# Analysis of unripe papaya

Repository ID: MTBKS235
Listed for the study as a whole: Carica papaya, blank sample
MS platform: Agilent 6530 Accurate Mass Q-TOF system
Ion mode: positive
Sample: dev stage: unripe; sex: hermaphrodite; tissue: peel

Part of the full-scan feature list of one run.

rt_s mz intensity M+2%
112 320.033 1.5e3 -
112 232.985 1.2e3 -
112 231.980 1.2e3 -
112 162.075 2.5e3 -
112 318.027 2.4e3 -
112 199.999 1.3e3 -
112 173.012 1.1e3 -
112 215.101 2.3e3 -
112 304.078 1.9e3 -
112 284.079 1.7e3 -
112 175.975 1.3e3 -
112 466.202 1.3e3 -
113 393.090 2.6e3 -
113 225.112 2.5e3 -
113 70.029 2.0e3 -
113 140.958 1.4e3 -
113 144.064 1.2e3 -
113 451.099 1.5e3 -
113 140.955 1.4e3 -
113 122.055 2.9e3 -
113 87.131 2.6e3 -
113 298.120 1.5e3 -
113 112.037 1.2e3 -
113 130.966 1.2e3 -
113 480.078 2.4e3 -
113 269.104 1.7e3 -
113 132.057 1.5e3 -
113 60.080 2.4e3 -
113 113.963 1.9e3 -
113 185.073 1.7e3 -
113 172.060 1.6e3 -
113 447.010 1.6e3 -
113 457.163 1.5e3 -
113 202.073 1.5e3 -
113 115.049 1.4e3 -
114 256.082 1.2e3 -
114 348.022 1.3e3 -
114 725.243 2.4e3 -
114 334.061 1.2e3 -
115 447.006 1.8e3 -
115 194.044 2.8e3 -
115 158.000 1.3e3 -
115 162.072 1.2e3 -
115 202.072 2.4e3 -
115 642.130 2.2e3 -
115 70.029 1.8e3 -
115 393.088 1.8e3 -
115 234.987 1.3e3 -
115 225.088 2.5e3 -
115 200.053 2.3e3 -
115 221.085 1.8e3 -
115 56.050 1.6e3 -
115 152.032 1.6e3 -
115 195.075 1.4e3 -
115 348.026 1.2e3 -
116 242.067 2.6e3 -
116 349.031 2.5e3 -
116 367.047 2.0e3 -
116 175.974 1.2e3 -
116 161.070 1.5e3 -
116 232.083 1.2e3 -
116 154.049 1.9e3 -
116 274.107 2.2e3 -
116 159.075 1.5e3 -
116 185.073 1.2e3 -
117 349.034 2.4e3 -
117 253.108 1.7e3 -
117 140.954 1.9e3 -
117 146.078 1.4e3 -
117 233.984 2.4e3 -
117 200.044 1.8e3 -
117 176.101 2.2e3 -
117 228.088 1.5e3 -
118 276.006 2.6e3 -
118 144.065 1.8e3 -
118 265.105 2.6e3 -
118 98.059 1.8e3 -
118 235.097 1.7e3 -
118 246.098 1.4e3 -
118 529.094 2.1e3 -
118 299.064 1.5e3 -
118 691.145 1.5e3 -
119 332.966 2.9e3 -
119 283.120 2.0e3 -
119 448.167 1.6e3 -
119 462.181 2.9e3 -
119 280.052 2.7e3 -
119 513.030 2.1e3 -
119 194.080 2.1e3 -
119 274.104 1.8e3 -
119 203.051 1.7e3 -
119 212.087 1.6e3 -
119 168.065 1.5e3 -
119 126.055 1.3e3 -
119 295.012 3.0e3 -
119 99.043 3.0e3 -
119 477.172 2.5e3 -
119 365.201 1.5e3 -
119 146.072 1.4e3 -
119 324.014 2.7e3 -
